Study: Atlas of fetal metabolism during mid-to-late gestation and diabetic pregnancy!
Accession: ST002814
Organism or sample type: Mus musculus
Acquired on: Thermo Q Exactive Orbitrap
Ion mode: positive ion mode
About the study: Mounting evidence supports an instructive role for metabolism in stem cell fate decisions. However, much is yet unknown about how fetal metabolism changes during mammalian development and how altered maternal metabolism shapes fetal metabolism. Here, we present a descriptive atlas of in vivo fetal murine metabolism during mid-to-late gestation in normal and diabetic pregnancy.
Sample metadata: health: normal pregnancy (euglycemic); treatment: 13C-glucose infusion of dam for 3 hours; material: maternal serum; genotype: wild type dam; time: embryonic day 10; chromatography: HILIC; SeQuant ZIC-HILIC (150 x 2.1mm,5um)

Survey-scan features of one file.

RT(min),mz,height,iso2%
22.90,170.153,1.2e4,-
22.90,212.114,1.2e4,-
22.90,328.201,1.1e4,-
22.90,242.174,9.7e3,-
22.90,179.106,8.2e3,-
22.96,228.195,2.6e5,-
22.96,149.023,1.5e5,-
22.96,278.210,1.3e5,-
22.96,238.179,1.0e5,-
22.96,158.153,8.0e4,-
22.96,117.070,7.1e4,-
22.96,224.200,6.3e4,-
22.96,296.257,6.2e4,-
22.96,330.168,5.8e4,-
22.96,205.085,5.6e4,-
22.96,272.257,4.8e4,-
22.96,258.242,4.8e4,-
22.96,332.278,3.6e4,-
22.96,318.299,3.2e4,-
22.96,401.246,3.1e4,-
22.96,244.226,3.1e4,-
22.96,400.886,2.9e4,-
22.96,222.148,2.9e4,-
22.96,213.094,2.8e4,-
22.96,405.198,2.6e4,-
22.96,370.980,2.5e4,-
22.96,300.288,2.4e4,-
22.96,330.216,2.3e4,-
22.96,200.164,2.2e4,-
22.96,216.195,2.2e4,-
22.96,447.912,2.2e4,-
22.96,214.179,2.0e4,-
22.96,299.304,2.0e4,-
22.96,246.195,1.9e4,-
22.96,449.910,1.9e4,-
22.96,166.086,1.8e4,-
22.96,358.200,1.7e4,-
22.96,261.159,1.7e4,-
22.96,91.054,1.7e4,-
22.96,432.884,1.6e4,-
22.96,257.221,1.6e4,-
22.96,313.189,1.6e4,-
22.96,230.211,1.5e4,-
22.96,226.179,1.4e4,-
22.96,381.296,1.4e4,-
22.96,256.226,1.4e4,-
22.96,255.231,1.4e4,-
22.96,194.153,1.4e4,-
22.96,219.098,1.3e4,-
22.96,680.477,1.3e4,-
22.96,212.081,1.3e4,-
22.96,240.195,1.3e4,-
22.96,315.148,1.2e4,-
22.96,201.184,1.2e4,-
22.96,445.163,1.2e4,-
22.96,177.127,1.2e4,-
22.96,265.190,1.2e4,-
22.96,286.273,1.2e4,-
22.96,163.075,1.2e4,-
22.96,541.041,1.1e4,-
22.96,232.190,1.1e4,-
22.96,335.156,1.0e4,-
22.96,188.164,9.9e3,-
22.96,171.088,9.3e3,-
23.01,237.195,2.2e5,-
23.01,249.195,1.6e5,-
23.01,256.262,8.7e4,-
23.01,250.179,8.3e4,-
23.01,228.231,6.5e4,-
23.01,338.340,4.8e4,-
23.01,212.013,4.5e4,-
23.01,200.200,4.4e4,-
23.01,212.062,4.3e4,-
23.01,172.169,4.2e4,-
23.01,210.185,4.0e4,-
23.01,220.169,3.5e4,-
23.01,186.185,3.2e4,-
23.01,231.115,2.8e4,-
23.01,225.195,2.5e4,-
23.01,396.914,2.5e4,-
23.01,241.085,2.2e4,-
23.01,198.185,2.1e4,-
23.01,251.174,2.0e4,-
23.01,211.169,1.9e4,-
23.01,214.216,1.9e4,-
23.01,223.180,1.7e4,-
23.01,242.247,1.7e4,-
23.01,284.293,1.7e4,-
23.01,212.164,1.6e4,-
23.01,234.184,1.6e4,-
23.01,156.138,1.6e4,-
23.01,222.184,1.5e4,-
23.01,165.102,1.3e4,-
23.01,327.077,1.3e4,-
23.01,154.122,1.3e4,-
23.01,270.278,1.2e4,-
23.01,264.206,1.2e4,-
23.01,230.117,1.1e4,-
23.01,268.190,1.1e4,-
23.01,263.211,1.1e4,-
23.01,399.889,1.0e4,-
23.01,168.138,9.9e3,-
23.07,236.073,5.0e4,-
23.07,284.195,3.6e4,-
23.07,151.086,3.0e4,-
23.07,180.101,2.8e4,-
23.07,181.133,2.7e4,-
23.07,391.959,2.5e4,-
23.07,433.355,2.1e4,-
23.07,144.138,1.8e4,-
23.07,616.174,1.7e4,-
23.07,236.200,1.6e4,-
23.07,162.091,1.6e4,-
23.07,226.122,1.6e4,-
23.07,122.096,1.3e4,-
23.07,164.106,9.4e3,-
23.07,179.117,8.9e3,-
23.12,220.132,7.8e4,-
23.12,202.122,6.5e4,-
23.12,169.133,6.3e4,-
23.12,195.185,2.3e4,-
23.12,181.169,2.1e4,-
23.12,245.200,1.7e4,-
23.12,167.154,1.3e4,-
23.12,139.122,1.3e4,-
23.12,261.195,1.0e4,-
23.18,274.273,3.8e5,-
23.18,158.096,3.0e4,-
23.18,226.158,2.1e4,-
23.18,198.091,1.4e4,-
23.18,147.076,1.2e4,-
23.23,246.242,2.2e5,-
23.23,122.060,8.4e4,-
23.23,218.211,6.7e4,-
23.23,315.078,4.8e4,-
23.23,144.080,2.0e4,-
23.23,138.066,1.9e4,-
23.23,293.096,1.0e4,-
23.29,184.169,1.7e4,-
23.29,198.127,6.3e3,-
23.29,130.065,5.4e3,-
23.36,212.010,2.1e4,-
23.36,198.054,9.4e3,-
23.36,147.055,6.3e3,-
23.36,212.111,4.4e3,-
23.41,642.600,5.8e3,-
23.47,180.981,5.4e3,-
23.47,469.936,3.6e3,-
23.53,213.195,3.9e3,-
23.53,193.169,3.8e3,-
23.53,186.952,3.6e3,-
23.59,212.073,9.2e3,-
23.59,298.345,6.3e3,-
23.65,193.001,1.9e4,-
23.65,178.986,1.3e4,-
23.65,270.314,6.9e3,-
23.65,200.967,5.2e3,-
23.65,513.943,4.1e3,-
23.65,129.091,3.9e3,-
23.65,196.012,3.5e3,-
23.71,500.888,4.4e3,-
23.71,268.103,3.4e3,-
23.77,242.283,2.3e4,-
23.77,346.019,9.8e3,-
23.77,194.997,6.9e3,-
23.77,392.958,4.6e3,-
23.83,214.252,1.7e4,-
23.83,347.015,7.5e3,-
23.83,873.770,4.5e3,-
23.83,518.898,4.1e3,-
23.83,223.168,3.9e3,-
23.83,920.765,3.6e3,-
23.89,145.985,5.5e3,-
23.89,922.780,4.4e3,-
23.89,218.101,3.5e3,-
23.95,185.091,3.6e3,-
23.95,361.210,3.2e3,-
24.01,875.785,6.8e3,-
24.01,872.766,6.7e3,-
24.01,495.932,4.5e3,-
24.01,388.340,3.8e3,-
24.06,877.798,4.6e3,-
24.13,900.797,3.8e3,-
24.13,452.392,3.1e3,-
24.19,874.781,1.1e4,-
24.19,306.299,3.8e3,-
24.19,230.117,3.5e3,-
24.19,321.912,3.3e3,-
24.24,876.795,8.3e3,-
24.24,244.262,4.8e3,-
24.24,245.210,3.6e3,-
24.30,346.008,7.1e3,-
24.37,251.126,4.3e3,-
24.43,408.366,4.2e3,-
24.48,319.165,3.6e3,-
24.55,208.162,3.9e3,-
24.55,225.183,3.9e3,-
24.55,269.210,3.3e3,-
24.55,515.985,3.3e3,-
24.55,241.178,3.0e3,-
